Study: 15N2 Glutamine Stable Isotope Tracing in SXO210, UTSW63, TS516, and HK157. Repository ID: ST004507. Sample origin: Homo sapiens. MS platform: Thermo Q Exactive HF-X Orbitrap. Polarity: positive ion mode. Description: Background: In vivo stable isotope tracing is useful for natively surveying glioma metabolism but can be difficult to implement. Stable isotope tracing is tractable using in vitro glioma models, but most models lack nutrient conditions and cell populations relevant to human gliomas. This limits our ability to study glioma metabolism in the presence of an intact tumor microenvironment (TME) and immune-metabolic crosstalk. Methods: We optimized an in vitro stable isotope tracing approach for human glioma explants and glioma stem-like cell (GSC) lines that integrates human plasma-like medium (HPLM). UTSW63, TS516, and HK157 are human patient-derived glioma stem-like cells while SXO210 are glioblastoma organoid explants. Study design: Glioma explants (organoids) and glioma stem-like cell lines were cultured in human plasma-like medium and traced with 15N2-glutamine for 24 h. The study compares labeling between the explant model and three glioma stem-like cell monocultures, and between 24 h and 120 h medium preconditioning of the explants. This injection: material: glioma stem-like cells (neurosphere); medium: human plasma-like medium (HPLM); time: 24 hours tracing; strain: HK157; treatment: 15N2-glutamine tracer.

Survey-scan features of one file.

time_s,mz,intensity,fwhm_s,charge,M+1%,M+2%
368,467.101,2.5e4,26,-,-,-
368,170.060,2.2e4,13,-,-,-
369,135.003,3.0e5,7,-,-,-
369,150.977,9.1e4,6,-,-,-
369,114.055,9.0e4,7,-,-,-
369,172.958,4.8e4,5,-,-,-
369,195.011,4.1e4,7,-,-,-
369,156.985,2.6e4,6,-,-,-
369,132.081,2.4e4,12,-,-,-
369,217.006,2.4e4,6,-,-,-
369,252.015,2.2e4,5,-,-,-
369,144.924,2.1e4,6,-,-,-
370,133.032,1.8e5,7,-,-,-
370,194.022,4.5e4,8,-,-,-
370,213.123,4.3e4,46,-,-,-
370,104.053,4.3e4,7,-,-,-
370,292.991,2.7e4,6,-,-,-
370,308.965,2.5e4,5,-,-,-
370,296.933,2.2e4,8,-,-,-
371,335.105,6.0e4,18,-,-,-
371,236.037,2.6e4,7,-,-,-
372,218.943,3.4e4,19,-,-,-
372,274.273,2.4e4,19,-,-,-
372,144.932,2.3e4,16,-,-,-
372,240.065,2.2e4,33,-,-,-
374,183.061,3.6e5,41,-,-,-
374,316.079,3.8e4,20,-,-,-
375,162.899,1.4e5,33,-,-,-
375,202.969,6.8e4,26,-,-,-
375,266.922,4.7e4,28,-,-,-
375,260.906,3.7e4,29,-,-,-
375,322.831,3.7e4,15,-,-,-
375,124.039,3.0e4,8,-,-,-
376,194.117,3.2e5,48,-,-,-
376,250.891,1.5e5,29,-,-,-
376,356.855,3.0e4,27,-,-,-
376,282.896,2.9e4,29,-,-,-
376,268.863,2.2e4,29,-,-,-
376,286.942,2.2e4,13,-,-,-
377,306.857,6.1e4,28,-,-,-
